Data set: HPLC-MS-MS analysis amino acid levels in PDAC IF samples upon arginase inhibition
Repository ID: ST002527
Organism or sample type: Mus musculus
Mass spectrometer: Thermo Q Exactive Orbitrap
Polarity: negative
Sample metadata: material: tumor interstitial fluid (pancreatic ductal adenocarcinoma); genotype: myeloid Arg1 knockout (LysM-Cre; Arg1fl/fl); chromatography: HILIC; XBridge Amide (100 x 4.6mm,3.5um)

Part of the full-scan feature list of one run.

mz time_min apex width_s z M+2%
108.920 7.18 4.5e4 11 - -
339.210 7.18 4.5e4 14 - -
330.481 7.18 4.2e4 8 - -
128.042 7.18 3.7e4 8 - -
321.238 7.18 3.5e4 8 - -
82.972 7.18 3.2e4 9 - -
121.033 7.18 2.9e4 8 - -
169.029 7.18 2.9e4 6 - -
197.022 7.18 2.8e4 9 - -
291.210 7.18 2.1e4 9 - -
202.109 7.18 1.8e4 6 - -
159.947 7.18 1.8e4 14 - -
232.979 7.18 1.6e4 11 - -
152.035 7.18 1.4e4 8 - -
96.987 7.21 2.8e5 17 - -
164.012 7.21 2.2e5 9 - -
159.066 7.21 1.1e5 14 - -
80.975 7.21 9.6e4 11 - -
83.051 7.21 9.2e4 11 - -
197.958 7.21 2.3e4 12 - -
110.985 7.21 2.2e4 6 - -
315.210 7.21 1.8e4 11 - -
125.024 7.21 1.4e4 9 - -
94.991 7.24 6.7e5 17 - -
129.032 7.24 8.5e4 12 - -
134.049 7.24 8.3e4 11 - -
145.070 7.24 3.7e4 21 - -
114.031 7.26 7.0e5 6 - -
158.082 7.26 6.1e5 25 - -
185.022 7.26 5.5e5 6 - -
195.010 7.26 4.3e5 6 - -
130.957 7.26 4.2e5 22 - -
102.020 7.26 4.2e5 23 - -
148.991 7.26 3.4e5 9 - -
189.034 7.26 3.3e5 8 - -
190.036 7.26 3.3e5 7 - -
139.985 7.26 3.3e5 6 - -
162.842 7.26 3.1e5 4 - -
88.004 7.26 3.0e5 14 - -
244.023 7.26 2.7e5 6 - -
164.840 7.26 2.5e5 4 - -
130.015 7.26 2.3e5 6 - -
165.837 7.26 2.3e5 6 - -
132.954 7.26 2.1e5 22 - -
112.896 7.26 2.1e5 24 - -
158.034 7.26 2.0e5 4 - -
97.004 7.26 1.8e5 4 - -
175.001 7.26 1.6e5 4 - -
118.054 7.26 1.5e5 12 - -
286.912 7.26 1.3e5 4 - -
140.010 7.26 1.0e5 4 - -
82.955 7.26 9.9e4 6 - -
148.065 7.26 8.4e4 9 - -
155.046 7.26 7.1e4 6 - -
136.020 7.26 6.7e4 4 - -
182.835 7.26 6.5e4 6 - -
171.066 7.26 5.3e4 9 - -
217.003 7.28 4.6e5 12 - -
294.037 7.28 4.1e5 13 - -
209.030 7.28 4.1e5 6 - -
228.009 7.28 3.5e5 7 - -
132.946 7.28 3.4e5 7 - -
96.969 7.28 3.3e5 17 - -
135.895 7.28 3.2e5 13 - -
220.971 7.28 2.9e5 4 - -
289.037 7.28 2.7e5 7 - -
239.059 7.28 2.5e5 4 - -
250.982 7.28 2.5e5 4 - -
132.868 7.28 2.4e5 9 - -
163.840 7.28 2.4e5 7 - -
156.067 7.28 1.7e5 22 - -
210.076 7.28 1.2e5 7 - -
245.007 7.28 9.4e4 4 - -
200.020 7.28 6.6e4 6 - -
151.033 7.31 3.4e5 9 - -
201.058 7.31 2.5e5 16 - -
118.969 7.31 2.3e5 9 - -
222.969 7.31 2.1e5 17 - -
134.943 7.31 1.3e5 7 - -
158.989 7.31 1.1e5 6 - -
173.096 7.33 6.2e5 10 - -
189.000 7.33 3.5e5 13 - -
357.106 7.33 2.7e5 7 - -
247.013 7.33 2.4e5 14 - -
186.972 7.33 2.0e5 13 - -
303.060 7.33 1.7e5 6 - -
156.075 7.33 1.1e5 10 - -
164.954 7.36 5.5e5 13 - -
277.024 7.36 5.4e5 10 - -
339.076 7.36 2.4e5 7 - -
185.012 7.36 1.9e5 10 - -
241.058 7.36 1.7e5 10 - -
191.038 7.36 1.4e5 14 - -
152.023 7.38 7.1e5 11 - -
222.012 7.38 4.5e5 13 - -
307.035 7.38 4.0e5 10 - -
263.059 7.38 2.8e5 10 - -
252.979 7.38 1.7e5 13 - -
172.098 7.38 1.5e5 31 - -
88.635 7.40 6.9e5 8 - -
89.416 7.40 3.9e5 10 - -
88.633 7.40 3.3e5 14 - -
302.055 7.40 1.7e5 8 - -
214.022 7.40 1.7e5 11 - -
155.010 7.43 2.8e5 10 - -
135.027 7.43 2.1e5 18 - -
160.842 7.47 5.8e5 6 - -
162.839 7.47 5.0e5 13 - -
193.815 7.47 2.9e5 8 - -
82.972 7.47 2.6e5 13 - -
269.054 7.47 2.6e5 13 - -
210.932 7.47 1.9e5 20 - -
114.024 7.47 1.9e5 17 - -
255.822 7.47 1.6e5 8 - -
172.986 7.50 4.8e5 18 - -
159.030 7.50 2.2e5 8 - -
118.931 7.50 1.7e5 11 - -
134.865 7.50 1.3e5 8 - -
163.061 7.52 3.0e5 38 - -
165.023 7.54 8.7e4 10 - -
305.018 7.54 6.2e4 6 - -
229.048 7.57 5.2e5 11 - -
202.987 7.57 4.5e5 25 - -
128.960 7.57 4.3e5 13 - -
201.113 7.57 3.3e5 8 - -
140.986 7.57 2.5e5 17 - -
231.045 7.57 2.0e5 10 - -
242.078 7.57 1.8e5 6 - -
214.996 7.57 1.8e5 28 - -
215.033 7.57 1.6e5 11 - -
403.307 7.57 1.4e5 23 - -
188.972 7.57 1.4e5 10 - -
212.023 7.57 1.3e5 10 - -
126.905 7.57 1.1e5 25 - -
125.900 7.57 9.0e4 15 - -
149.994 7.57 8.9e4 27 - -
205.092 7.57 8.0e4 11 - -
119.947 7.57 5.7e4 13 - -
92.034 7.59 2.8e5 10 - -
132.868 7.59 2.3e5 24 - -
235.082 7.59 2.1e5 11 - -
212.090 7.59 1.3e5 11 - -
149.045 7.59 1.3e5 6 - -
131.084 7.59 9.4e4 18 - -
144.973 7.59 9.2e4 21 - -
139.109 7.59 9.0e4 14 - -
214.049 7.59 9.0e4 7 - -
198.075 7.59 8.9e4 9 - -
128.005 7.59 8.8e4 24 - -
176.056 7.59 6.5e4 9 - -
219.107 7.62 1.5e5 11 - -
228.064 7.62 1.3e5 9 - -
221.066 7.62 7.1e4 10 - -
199.098 7.62 6.4e4 13 - -
236.005 7.64 1.2e5 21 - -
136.107 7.64 9.9e4 14 - -
126.031 7.64 5.8e4 27 - -
188.999 7.64 5.2e4 18 - -
244.023 7.64 5.1e4 27 - -
210.990 7.64 4.5e4 17 - -
123.061 7.64 4.3e4 21 - -
165.019 7.66 5.8e5 11 - -
110.025 7.66 9.0e4 70 - -
147.066 7.66 7.1e4 13 - -
146.966 7.66 3.3e4 7 - -
222.098 7.68 1.6e5 10 - -
310.115 7.68 1.5e5 10 - -
217.083 7.68 1.1e5 8 - -
230.997 7.68 5.4e4 7 - -
312.130 7.68 4.5e4 10 - -
393.278 7.68 3.8e4 13 - -
243.062 7.71 5.1e5 10 - -
283.078 7.71 3.1e5 10 - -
220.083 7.71 1.6e5 10 - -
282.084 7.71 1.2e5 11 - -
212.016 7.71 1.2e5 7 - -
285.094 7.71 7.4e4 8 - -
211.986 7.71 7.4e4 17 - -
183.007 7.71 7.4e4 30 - -
222.045 7.71 7.1e4 7 - -
127.999 7.71 6.7e4 6 - -
221.976 7.71 6.1e4 8 - -
412.110 7.71 5.4e4 10 - -
201.053 7.73 6.2e5 8 - -
87.045 7.73 4.9e5 8 - -
173.026 7.73 4.8e5 11 - -
116.972 7.73 4.2e5 25 - -
96.970 7.73 3.8e5 34 - -
165.077 7.73 3.5e5 10 - -
252.034 7.73 2.3e5 11 - -
230.047 7.73 2.1e5 10 - -
185.022 7.73 1.8e5 11 - -
246.021 7.73 1.8e5 11 - -
203.051 7.73 1.6e5 8 - -
118.969 7.73 1.6e5 27 - -
89.051 7.73 1.5e5 8 - -
130.015 7.73 1.5e5 18 - -
204.088 7.73 1.2e5 11 - -
369.134 7.73 1.2e5 7 - -
375.148 7.73 1.1e5 7 - -
